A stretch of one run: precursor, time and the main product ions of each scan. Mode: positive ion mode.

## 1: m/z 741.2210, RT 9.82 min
strong (>30%): 281.0516 341.0186
medium (5-30%): 282.0520 429.0894 415.0373 503.1068 355.0700 221.0849 147.0669 283.0498 430.0886 342.0190 504.1076 416.0381 431.0879 505.1078 356.0712 207.0323

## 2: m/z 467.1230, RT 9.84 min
strong (>30%): 385.1795
medium (5-30%): 386.1828 387.1781

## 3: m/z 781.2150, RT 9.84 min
strong (>30%): 781.1871
weak (<5%): 781.2744 781.5325 781.4197

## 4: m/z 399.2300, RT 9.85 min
strong (>30%): 156.1393 199.0737 243.0717 357.1484 341.0186
medium (5-30%): 299.1610 283.2630 358.1542 100.0773 342.0177 164.9316

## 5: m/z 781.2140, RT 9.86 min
strong (>30%): 311.3349

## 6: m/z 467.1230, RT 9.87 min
strong (>30%): 385.1778
medium (5-30%): 386.1809 425.3279

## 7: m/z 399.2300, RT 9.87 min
strong (>30%): 199.0735 357.1473 156.1401 283.2617 299.1622 358.1479 341.0188 57.0701
medium (5-30%): 311.2949 180.9059 302.9224 342.0162 243.0680 164.9340 296.2871 343.0177 101.0984 359.1458

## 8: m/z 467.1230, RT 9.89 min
strong (>30%): 385.1777
medium (5-30%): 386.1818 387.1789 425.3193 427.2458 425.2173 429.2629

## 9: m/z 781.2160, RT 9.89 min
strong (>30%): 781.1874
weak (<5%): 781.5204 781.2721 781.1082 780.5552 781.5746 781.4287

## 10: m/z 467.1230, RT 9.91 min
strong (>30%): 385.1787
medium (5-30%): 386.1805 425.3223 427.2444 425.2128 157.0864 426.3296 371.1625 387.1752
weak (<5%): 429.2680 425.4482

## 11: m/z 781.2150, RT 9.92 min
strong (>30%): 685.4017

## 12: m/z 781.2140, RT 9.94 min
strong (>30%): 118.1562 184.0744 685.4159 779.5727 427.2997

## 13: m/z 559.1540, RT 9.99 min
strong (>30%): 559.1317
weak (<5%): 559.2042 559.4538

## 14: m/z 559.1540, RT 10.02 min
strong (>30%): 559.1320
weak (<5%): 559.2027 558.4419 559.4078 559.0611

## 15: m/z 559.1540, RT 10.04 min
strong (>30%): 519.4446 517.4749

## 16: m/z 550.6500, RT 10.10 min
strong (>30%): 357.1460 371.1625 355.0692 495.2690

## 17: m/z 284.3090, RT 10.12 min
strong (>30%): 268.9798 88.0764 102.0928
medium (5-30%): 142.9497 116.1067 267.0033

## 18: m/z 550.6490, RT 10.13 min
strong (>30%): 357.1483 371.1620 89.0586

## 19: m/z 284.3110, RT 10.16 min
strong (>30%): 268.9787
medium (5-30%): 88.0764 164.9299 267.0009 102.0921 269.9808 240.2385 142.9473

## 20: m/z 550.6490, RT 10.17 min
strong (>30%): 357.1471 371.1638 495.2673

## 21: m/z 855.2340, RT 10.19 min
strong (>30%): 373.0997

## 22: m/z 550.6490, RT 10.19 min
strong (>30%): 357.1480 371.1641 495.2670 133.0859

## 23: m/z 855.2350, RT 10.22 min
strong (>30%): 357.0678 373.1004

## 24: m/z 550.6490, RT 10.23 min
strong (>30%): 357.1454 371.1624 89.0610 172.0156

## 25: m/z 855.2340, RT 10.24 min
strong (>30%): 373.1027

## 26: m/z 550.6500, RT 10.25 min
strong (>30%): 357.1458 495.2654 371.1615 535.4578

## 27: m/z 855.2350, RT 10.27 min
strong (>30%): 357.0661 355.0727 74.0192

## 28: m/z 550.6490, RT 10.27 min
strong (>30%): 357.1433 371.1636 75.9896
medium (5-30%): 147.0729

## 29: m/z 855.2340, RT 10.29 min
strong (>30%): 357.0692 373.1026 355.0693

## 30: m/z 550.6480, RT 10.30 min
strong (>30%): 357.1448 371.1604 511.3796 91.9907 495.2624 202.0862

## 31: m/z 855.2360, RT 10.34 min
strong (>30%): 373.0984 54.8988

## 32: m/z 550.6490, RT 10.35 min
strong (>30%): 357.1471 371.1636 89.0609 133.0874

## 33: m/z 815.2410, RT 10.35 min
strong (>30%): 355.0704 281.0518 356.0709
medium (5-30%): 221.0850 357.0697 282.0534 341.0180 429.0890 415.0367 503.1056 147.0665 283.0490 222.0849
weak (<5%): 430.0902 207.0326 295.1019 266.9988

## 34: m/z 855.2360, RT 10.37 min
strong (>30%): 209.1985

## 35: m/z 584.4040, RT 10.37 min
strong (>30%): 282.8993 385.1787 58.0373

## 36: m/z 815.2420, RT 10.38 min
strong (>30%): 355.0706 281.0519 356.0712
medium (5-30%): 221.0850 357.0694 429.0879 282.0530 415.0370 341.0179 503.1077 147.0668 267.0013 283.0494
weak (<5%): 430.0885 222.0860 358.0699 207.0320

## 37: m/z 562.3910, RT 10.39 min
strong (>30%): 118.9830 385.1813 479.5180

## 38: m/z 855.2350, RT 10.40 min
strong (>30%): 357.0679

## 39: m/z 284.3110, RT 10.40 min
strong (>30%): 268.9789
medium (5-30%): 269.9825 267.0044 164.9313 240.2352 142.9471

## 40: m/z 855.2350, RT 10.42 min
strong (>30%): 373.1005

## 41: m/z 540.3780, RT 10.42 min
strong (>30%): 540.3569 540.8583
weak (<5%): 540.4262 540.5503 539.4250

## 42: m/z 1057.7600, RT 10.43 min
strong (>30%): 1057.7203
weak (<5%): 1056.7224 1057.6104 1057.8490

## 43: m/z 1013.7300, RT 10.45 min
strong (>30%): 1013.6943
weak (<5%): 1013.7955 1012.6798

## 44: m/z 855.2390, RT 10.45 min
strong (>30%): 373.1020 357.0699

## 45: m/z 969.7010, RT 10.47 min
strong (>30%): 969.6686
weak (<5%): 969.7597 969.5782 968.6578

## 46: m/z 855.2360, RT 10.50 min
strong (>30%): 373.0987 357.0682 372.1052

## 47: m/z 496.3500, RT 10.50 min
strong (>30%): 357.1464 455.3076 358.1503
medium (5-30%): 457.3246 235.0530 456.3169 455.2652 129.0562 233.0504 164.9262 457.3425 457.2948 262.9067 89.0611 456.2815 111.0439 231.0487 97.1010

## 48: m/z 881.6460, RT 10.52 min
strong (>30%): 881.6154
weak (<5%): 881.7054 881.5345

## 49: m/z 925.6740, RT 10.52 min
strong (>30%): 371.0996 355.0700 372.1012 429.0885 356.0693 445.1224 373.1036 430.0898

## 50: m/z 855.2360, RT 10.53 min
strong (>30%): 373.1004 357.0681 853.5627

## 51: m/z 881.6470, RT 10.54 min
strong (>30%): 881.6161
weak (<5%): 881.7030 881.5321

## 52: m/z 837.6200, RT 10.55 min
strong (>30%): 837.5905
weak (<5%): 837.6793 837.5030

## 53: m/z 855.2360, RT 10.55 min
strong (>30%): 853.5613 373.0997 357.0675

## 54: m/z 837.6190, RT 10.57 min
strong (>30%): 355.0709

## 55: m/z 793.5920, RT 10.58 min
strong (>30%): 793.5645
weak (<5%): 793.6499 793.4771

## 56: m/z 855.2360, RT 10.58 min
strong (>30%): 373.1035 853.5627

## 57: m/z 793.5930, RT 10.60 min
strong (>30%): 793.5648
weak (<5%): 793.6499 793.4843

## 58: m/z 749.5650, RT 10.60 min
strong (>30%): 749.5387
weak (<5%): 749.6210 749.4595

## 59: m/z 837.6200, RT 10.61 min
strong (>30%): 355.0707

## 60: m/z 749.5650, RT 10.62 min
strong (>30%): 749.5390
weak (<5%): 749.6230 749.4559

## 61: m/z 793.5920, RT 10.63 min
strong (>30%): 793.5641
weak (<5%): 793.6465 793.4479 792.5447

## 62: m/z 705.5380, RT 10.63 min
strong (>30%): 663.4531 607.3908

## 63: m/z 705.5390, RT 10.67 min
strong (>30%): 663.4523 607.3920 551.3263 664.4556 608.3909 552.3322

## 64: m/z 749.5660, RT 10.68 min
strong (>30%): 669.4623

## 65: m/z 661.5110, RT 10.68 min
strong (>30%): 607.3909 551.3284 608.3943
medium (5-30%): 552.3331 495.2665

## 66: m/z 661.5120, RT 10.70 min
strong (>30%): 607.3906 551.3291 608.3942
medium (5-30%): 552.3329 495.2668 609.3962 496.2690

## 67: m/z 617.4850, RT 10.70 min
strong (>30%): 617.4605
weak (<5%): 617.5339 617.1303 617.3943

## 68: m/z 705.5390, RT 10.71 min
strong (>30%): 663.4523 607.3895 608.3945 551.3282 664.4570
medium (5-30%): 552.3350 495.2671

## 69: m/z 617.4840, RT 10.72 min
strong (>30%): 617.4600
weak (<5%): 617.1284 617.5321 617.3972 617.3446

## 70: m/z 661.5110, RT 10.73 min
strong (>30%): 607.3915 551.3293 608.3949
medium (5-30%): 495.2675 552.3326 609.4006 496.2697 619.4680

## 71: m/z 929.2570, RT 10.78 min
strong (>30%): 355.0701 371.1007 357.0683 372.1054 927.6591 733.3490 374.0995 356.0697

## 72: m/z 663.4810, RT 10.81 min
strong (>30%): 607.3908 551.3293 608.3955
medium (5-30%): 552.3321 495.2651 609.3969 553.3346 496.2678
weak (<5%): 429.0876 341.0172

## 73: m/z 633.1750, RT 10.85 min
strong (>30%): 633.1503
weak (<5%): 633.2274 633.4464 633.5044

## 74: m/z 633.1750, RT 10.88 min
strong (>30%): 633.1503
medium (5-30%): 633.4492
weak (<5%): 633.5134 633.3295 632.1144 633.2211 633.3882 632.4526 632.5311 632.4908 632.5956 633.5600 632.1450 633.0594 632.4244

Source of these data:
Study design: Interlaboratory comparison of untargeted mass spectrometry data on green tea samples. Tea samples were each analysed in triplicate to assess sources of variability between labs and instruments.
Run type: blank
Title: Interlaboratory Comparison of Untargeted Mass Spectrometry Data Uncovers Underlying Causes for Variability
